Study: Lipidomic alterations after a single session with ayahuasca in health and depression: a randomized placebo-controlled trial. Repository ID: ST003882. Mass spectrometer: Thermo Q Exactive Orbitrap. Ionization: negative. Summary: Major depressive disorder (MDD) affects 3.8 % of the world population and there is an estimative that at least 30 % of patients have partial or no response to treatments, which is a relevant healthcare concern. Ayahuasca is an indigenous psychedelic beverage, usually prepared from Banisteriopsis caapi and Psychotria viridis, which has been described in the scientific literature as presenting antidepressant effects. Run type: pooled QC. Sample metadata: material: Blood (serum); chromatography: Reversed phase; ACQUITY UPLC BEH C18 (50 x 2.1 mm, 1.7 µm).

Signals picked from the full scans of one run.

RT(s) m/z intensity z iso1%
642 743.336 4.8e5 - -
642 478.934 4.4e5 - -
643 389.309 5.1e6 - -
643 215.005 2.5e6 - -
643 396.931 1.2e6 1 17
643 633.619 1.1e6 1 46
643 434.932 9.5e5 - -
643 400.999 8.2e5 1 41
643 538.999 7.5e5 - -
643 873.303 4.6e5 1 82
644 566.381 1.0e6 1 34
644 142.020 2.9e6 - -
644 465.468 6.9e5 - -
644 382.013 6.5e5 - -
645 418.913 6.5e5 - -
646 219.007 1.0e6 - -
646 395.390 7.4e5 - -
646 228.040 6.5e5 - -
646 838.328 5.8e5 - -
646 677.536 5.4e5 - -
646 355.011 4.6e5 - -
646 516.935 4.6e5 - -
647 299.081 1.9e6 - -
647 239.060 7.3e5 - -
647 358.946 5.0e5 - -
649 375.996 5.4e5 - -
651 456.996 1.9e6 - -
651 274.972 1.3e6 - -
651 300.010 1.2e6 - -
652 220.996 1.7e6 - -
652 141.011 4.9e5 - -
653 679.552 6.1e5 1 55
653 653.536 5.7e5 - -
654 574.966 4.5e5 - -
654 381.009 5.3e6 - -
654 305.023 2.6e6 - -
654 675.666 1.0e6 1 55
654 137.028 9.3e5 - -
654 379.252 6.6e5 - -
654 409.405 5.4e5 - -
654 217.014 5.4e5 - -
654 141.022 4.4e5 - -
655 493.499 8.2e5 1 38
655 356.975 4.5e5 - -
656 507.514 8.0e5 - -
659 423.421 7.6e5 - -
659 655.552 5.5e5 1 45
659 610.388 5.3e5 - -
661 651.605 1.4e6 1 45
661 545.015 5.8e5 - -
661 627.560 4.7e5 - -
661 387.026 1.1e6 - -
661 137.028 1.0e6 - -
661 609.386 9.7e5 - -
661 654.580 5.6e5 - -
661 746.514 4.6e5 - -
662 717.713 9.3e5 1 61
663 220.179 6.7e5 - -
664 197.049 1.2e7 - -
665 535.546 9.6e5 1 26
665 199.046 4.8e5 - -
666 832.546 1.6e6 - -
666 913.557 8.9e5 1 50
666 1040.531 5.6e5 - -
666 749.554 5.6e5 1 65
666 839.575 5.4e5 - -
666 1003.553 5.1e5 1 87
667 389.273 1.3e6 1 30
667 549.562 9.7e5 1 41
667 773.598 7.8e5 1 54
668 129.092 7.7e5 - -
669 793.567 1.5e6 - -
669 936.596 6.7e5 - -
669 859.568 6.2e5 - -
669 759.760 6.3e5 1 62
671 854.593 6.8e6 1 51
671 830.549 2.8e6 - -
671 451.452 4.4e5 - -
671 935.594 9.6e5 - -
672 794.571 9.8e5 1 50
673 853.591 1.1e7 - -
673 829.547 5.0e6 - -
673 831.545 2.8e6 - -
673 715.585 1.6e6 1 54
674 778.588 1.6e7 1 58
674 856.561 5.1e6 1 67
674 929.605 1.9e6 1 42
674 928.599 1.6e6 - -
674 762.600 1.3e6 1 47
674 907.562 1.2e6 1 64
674 686.569 1.1e6 - -
674 1039.529 8.4e5 - -
674 979.560 8.2e5 1 62
674 866.611 7.9e5 1 72
674 833.545 7.6e5 - -
674 1006.583 7.5e5 1 53
674 1041.530 7.1e5 - -
674 577.593 6.6e5 1 49
674 670.574 5.0e5 - -
674 799.554 4.6e5 - -
674 925.631 4.5e6 - -
674 985.598 9.8e5 1 71
674 198.048 6.3e5 - -
674 961.552 5.0e5 1 73
675 858.618 5.7e5 - -
675 701.594 5.0e5 - -
676 761.598 2.0e6 - -
676 895.638 7.6e5 1 69
676 591.608 7.0e5 1 58
676 217.014 4.4e5 - -
676 781.591 1.3e6 - -
677 857.616 9.4e5 - -
678 753.568 4.5e6 - -
678 829.585 1.8e6 1 58
678 904.586 7.7e5 1 55
678 198.052 6.5e5 - -
678 722.513 5.4e5 1 58
678 806.618 4.4e5 - -
679 775.613 5.9e7 1 62
679 926.633 3.5e6 1 57
679 901.586 1.8e6 1 84
679 805.649 4.8e5 - -
679 619.640 8.2e5 1 35
679 841.590 5.9e5 - -
680 754.570 2.2e6 1 35
680 865.607 1.1e6 - -
680 979.604 6.5e5 1 61
680 831.587 4.7e5 - -
681 751.569 8.6e6 1 58
682 803.645 1.7e6 1 60
682 633.656 5.6e5 1 54
687 675.702 5.5e5 1 45
687 699.615 4.7e5 - -
689 393.268 7.3e5 1 30
690 137.028 8.3e5 - -
690 703.734 5.0e5 1 57
693 717.750 4.4e5 1 65
698 365.267 1.5e6 - -
701 421.203 6.2e5 - -
701 333.156 4.8e5 - -
704 227.129 4.4e5 - -
706 317.197 4.5e5 - -
707 317.161 7.7e5 - -
707 285.207 6.0e5 - -
708 269.212 9.0e5 - -
708 185.082 6.5e5 - -
708 225.114 5.2e5 - -
708 281.249 8.9e5 - -
708 257.103 5.4e5 - -
708 178.124 5.1e5 - -
709 686.569 1.2e6 1 53
709 407.187 1.1e6 - -
709 659.550 9.3e5 1 53
709 300.263 6.9e5 - -
709 369.301 6.6e5 - -
710 293.176 1.6e6 - -
710 155.071 6.9e5 - -
710 299.150 6.4e5 - -
710 331.140 5.9e5 - -
710 345.156 5.8e5 - -
711 403.197 5.4e5 - -
711 389.182 5.2e5 - -
711 343.176 4.7e5 - -
712 337.236 1.3e6 - -
713 415.234 6.0e5 - -
713 503.286 4.4e5 - -
714 243.124 7.5e5 - -
715 185.155 9.0e5 - -
715 187.098 4.6e5 - -
716 357.192 5.8e5 - -
716 192.139 5.2e5 - -
717 242.221 5.0e5 - -
718 227.202 3.0e6 - -
718 201.113 8.7e5 - -
718 423.384 6.8e5 - -
718 373.187 7.6e5 - -
718 296.065 4.4e5 - -
720 228.205 5.2e5 - -
720 445.244 4.6e5 - -
721 199.170 1.7e6 - -
721 213.150 1.6e6 - -
721 421.299 9.8e5 - -
721 325.311 5.0e5 - -
721 301.166 5.0e5 - -
722 213.186 1.2e6 - -
722 339.290 1.1e6 - -
722 305.161 4.9e5 - -
722 465.431 4.8e5 - -
722 363.203 4.5e5 - -
723 359.171 6.4e5 - -
723 271.228 5.7e5 - -
723 283.264 1.8e7 - -
723 256.236 2.6e6 - -
723 387.203 5.6e5 - -
724 683.595 7.8e5 - -
724 339.327 5.8e5 - -
725 431.229 6.1e5 - -
726 361.187 4.9e5 - -
726 331.176 6.0e5 - -
726 253.217 5.4e5 - -
